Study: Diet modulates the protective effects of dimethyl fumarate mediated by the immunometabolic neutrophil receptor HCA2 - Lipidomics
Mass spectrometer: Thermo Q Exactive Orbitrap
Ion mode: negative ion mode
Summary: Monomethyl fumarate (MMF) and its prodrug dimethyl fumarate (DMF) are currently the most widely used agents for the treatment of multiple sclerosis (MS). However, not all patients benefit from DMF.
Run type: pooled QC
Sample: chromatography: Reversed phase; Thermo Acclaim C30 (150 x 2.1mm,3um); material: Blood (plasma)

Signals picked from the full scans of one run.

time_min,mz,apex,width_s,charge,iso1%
20.19,1451.9950,3.7e4,35,1,105
20.33,1080.9048,6.3e4,11,1,71
20.38,362.1668,1.4e5,68,-,-
20.42,978.8508,3.8e5,13,1,75
20.42,438.0985,8.6e4,27,1,21
20.42,1390.0519,8.4e4,16,1,80
20.42,925.7520,7.2e4,11,-,-
20.42,428.0697,5.7e4,30,-,-
20.42,352.8536,5.6e4,13,-,-
20.42,420.8413,4.8e4,16,-,-
20.42,366.8690,4.4e4,16,-,-
20.42,899.7362,3.9e4,11,-,-
20.46,593.5887,4.7e4,57,1,39
20.46,409.3116,3.9e4,128,1,32
20.51,952.8360,2.5e5,11,1,72
20.51,954.8501,2.5e5,16,1,63
20.51,1094.9207,1.8e5,8,-,-
20.51,902.8190,5.8e4,19,1,62
20.51,1162.9073,5.4e4,8,-,-
20.51,1107.9074,4.2e4,27,1,77
20.55,928.8359,2.0e5,19,1,49
20.55,876.8026,8.3e4,13,1,54
20.55,537.9010,7.5e4,14,-,-
20.55,592.8853,7.3e4,14,-,-
20.55,701.1016,6.1e4,16,-,-
20.55,1427.9952,5.9e4,19,1,88
20.55,673.8767,5.1e4,14,-,-
20.55,769.0890,5.0e4,14,-,-
20.55,945.8277,4.4e4,11,-,-
20.55,607.6044,4.2e4,71,-,-
20.55,680.8566,4.2e4,14,-,-
20.55,1454.0090,3.8e4,30,1,95
20.55,700.9126,3.6e4,14,-,-
20.60,656.8862,5.2e5,14,1,10
20.60,602.9141,3.9e5,14,1,10
20.60,724.8737,3.2e5,14,1,11
20.60,534.9263,3.2e5,19,1,11
20.60,452.9231,3.1e5,19,1,9
20.60,670.9019,2.4e5,14,-,-
20.60,792.8612,1.9e5,14,-,-
